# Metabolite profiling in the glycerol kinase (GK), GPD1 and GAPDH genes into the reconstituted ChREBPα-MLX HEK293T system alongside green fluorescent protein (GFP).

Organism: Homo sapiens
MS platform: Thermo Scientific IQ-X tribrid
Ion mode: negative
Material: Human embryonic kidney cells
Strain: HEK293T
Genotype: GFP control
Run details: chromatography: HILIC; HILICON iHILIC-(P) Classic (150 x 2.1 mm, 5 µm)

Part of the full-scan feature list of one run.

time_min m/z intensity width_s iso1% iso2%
11.76 91.030 3.7e4 281 - -
11.76 286.912 1.7e4 38 - -
11.79 96.977 3.5e4 13 - -
11.79 132.868 2.5e4 38 - -
11.79 134.865 2.0e4 35 - -
11.79 173.957 1.5e4 38 - -
11.81 88.004 2.4e4 262 - -
11.84 102.020 7.8e4 35 - -
11.84 123.902 2.2e4 246 - -
11.84 133.052 1.5e4 282 - -
11.95 159.114 2.9e4 14 - -
12.00 505.979 3.5e4 10 - -
12.00 252.485 1.4e4 10 - -
12.03 112.985 1.6e5 51 - -
12.08 99.008 1.2e4 8 - -
12.11 124.007 1.6e4 37 - -
12.13 134.047 1.5e5 14 - -
12.13 95.980 6.4e4 98 - -
12.13 126.031 5.1e4 16 - -
12.16 98.967 1.2e5 83 - -
12.16 116.035 4.0e4 282 - -
12.16 505.988 1.3e4 40 - -
12.19 96.977 3.8e4 19 - -
12.21 95.980 6.1e4 43 - -
12.21 100.985 4.4e4 103 - -
12.21 224.165 2.3e4 35 15 -
12.21 236.861 1.8e4 38 - -
12.24 220.887 2.6e4 37 - -
12.27 102.019 7.6e4 10 - -
12.29 232.924 2.1e4 40 - -
12.32 121.041 8.7e4 156 - -
12.32 235.953 1.8e4 16 - -
12.32 116.900 1.7e4 62 - -
12.35 485.198 1.9e4 13 23 -
12.38 118.942 1.7e5 10 - -
12.38 265.147 1.3e5 11 12 4
12.38 276.847 6.5e4 11 - -
12.38 272.883 5.6e4 10 - -
12.38 195.905 5.2e4 11 8 -
12.38 158.925 3.8e4 10 - -
12.38 170.997 3.7e4 107 - -
12.38 294.993 3.2e4 6 - -
12.38 173.009 3.0e4 6 - -
12.38 129.019 2.2e4 19 - -
12.38 96.960 2.0e4 8 - -
12.38 314.803 1.8e4 11 - -
12.38 298.829 1.7e4 11 - -
12.38 135.945 1.5e4 24 - -
12.38 196.903 1.5e4 11 - -
12.38 143.915 1.4e4 10 - -
12.38 272.150 1.4e4 10 - -
12.38 200.986 1.3e4 6 - -
12.38 320.062 1.2e4 8 - -
12.38 240.896 1.2e4 10 - -
12.40 260.873 2.6e4 11 - -
12.40 192.911 1.6e4 10 - -
12.40 103.999 1.6e4 59 - -
12.43 116.928 1.1e5 50 - -
12.43 210.931 3.0e4 46 - -
12.45 119.976 1.7e4 6 - -
12.56 170.082 1.6e4 86 - -
12.59 169.098 8.6e4 20 9 -
12.59 319.063 6.2e4 17 - -
12.59 308.186 1.9e4 62 - -
12.59 309.170 1.9e4 67 - -
12.59 154.062 1.7e4 39 - -
12.59 201.064 1.7e4 19 - -
12.59 145.090 1.4e4 11 - -
12.59 203.056 1.3e4 17 - -
12.61 313.185 7.8e4 17 13 -
12.61 329.159 4.4e4 16 13 9
12.61 293.176 1.6e4 140 - -
12.64 146.095 3.6e4 13 - -
12.64 327.181 1.9e4 60 18 -
12.66 258.171 2.1e4 22 16 -
12.66 544.284 1.4e4 13 - -
12.72 237.124 6.5e4 140 15 -
12.72 124.007 3.9e4 6 - -
12.72 119.976 3.4e4 6 - -
12.72 181.071 2.6e4 282 - -
12.72 135.030 1.9e4 60 - -
12.74 239.140 2.5e4 180 - -
12.74 116.900 1.3e4 14 - -
12.79 102.019 7.9e4 33 - -
12.82 318.858 1.1e5 10 - -
12.82 101.024 1.0e5 19 - -
12.82 96.977 3.7e4 54 - -
12.82 208.934 3.5e4 84 - -
12.82 158.925 3.5e4 10 - -
12.85 112.985 1.5e5 127 - -
12.85 172.958 1.5e5 135 - -
12.85 154.947 3.8e4 135 - -
12.85 195.905 1.8e4 58 - -
12.95 105.019 1.7e4 123 - -
12.95 112.999 1.6e4 260 - -
12.95 116.900 1.3e4 19 - -
12.98 211.060 4.5e4 14 - -
12.98 195.086 2.5e4 14 - -
12.98 156.078 1.9e4 14 - -
12.98 174.101 1.3e4 16 - -
